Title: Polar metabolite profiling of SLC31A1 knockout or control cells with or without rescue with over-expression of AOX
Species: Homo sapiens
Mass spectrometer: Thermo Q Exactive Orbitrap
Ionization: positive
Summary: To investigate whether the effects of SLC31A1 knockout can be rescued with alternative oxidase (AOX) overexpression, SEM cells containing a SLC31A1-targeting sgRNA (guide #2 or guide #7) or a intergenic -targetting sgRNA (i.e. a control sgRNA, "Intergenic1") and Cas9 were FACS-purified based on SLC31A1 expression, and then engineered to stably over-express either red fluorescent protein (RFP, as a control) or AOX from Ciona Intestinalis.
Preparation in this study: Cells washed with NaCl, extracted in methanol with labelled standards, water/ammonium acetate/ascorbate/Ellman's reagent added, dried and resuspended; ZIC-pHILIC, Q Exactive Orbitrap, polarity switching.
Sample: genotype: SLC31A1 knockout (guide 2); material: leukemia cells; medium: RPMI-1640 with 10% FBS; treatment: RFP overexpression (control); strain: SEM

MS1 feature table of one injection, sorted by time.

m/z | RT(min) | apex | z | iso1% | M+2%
406.096 | 8.84 | 1.2e5 | - | - | -
92.016 | 8.84 | 1.2e5 | - | - | -
167.034 | 8.84 | 1.1e5 | - | - | -
414.059 | 8.84 | 1.1e5 | - | - | -
158.045 | 8.84 | 1.0e5 | - | - | -
318.080 | 8.84 | 9.5e4 | - | - | -
421.334 | 8.84 | 7.6e4 | - | - | -
72.081 | 8.87 | 4.2e5 | - | - | -
329.145 | 8.87 | 3.4e5 | - | - | -
399.011 | 8.87 | 3.4e5 | - | - | -
97.026 | 8.87 | 2.9e5 | - | - | -
370.051 | 8.87 | 2.5e5 | - | - | -
333.106 | 8.87 | 1.8e5 | - | - | -
87.016 | 8.87 | 1.7e5 | - | - | -
695.127 | 8.87 | 1.5e5 | - | - | -
234.061 | 8.87 | 1.4e5 | - | - | -
159.029 | 8.87 | 1.2e5 | - | - | -
137.059 | 8.87 | 1.1e5 | - | - | -
208.082 | 8.89 | 3.1e5 | - | - | -
98.984 | 8.89 | 2.9e5 | - | - | -
218.066 | 8.89 | 2.5e5 | - | - | -
248.035 | 8.89 | 2.0e5 | - | - | -
338.085 | 8.89 | 1.6e5 | - | - | -
113.023 | 8.89 | 1.4e5 | - | - | -
205.082 | 8.89 | 1.3e5 | - | - | -
414.123 | 8.89 | 1.2e5 | - | - | -
171.055 | 8.89 | 1.2e5 | - | - | -
323.079 | 8.89 | 1.2e5 | - | - | -
146.980 | 8.89 | 1.1e5 | - | - | -
290.086 | 8.89 | 8.8e4 | - | - | -
130.043 | 8.92 | 2.8e5 | - | - | -
339.069 | 8.92 | 2.3e5 | - | - | -
197.056 | 8.92 | 2.0e5 | - | - | -
531.092 | 8.92 | 1.9e5 | - | - | -
85.028 | 8.92 | 1.4e5 | - | - | -
255.109 | 8.92 | 1.3e5 | - | - | -
456.070 | 8.92 | 1.3e5 | - | - | -
258.054 | 8.92 | 1.2e5 | - | - | -
486.144 | 8.92 | 8.1e4 | - | - | -
416.067 | 8.94 | 4.0e5 | - | - | -
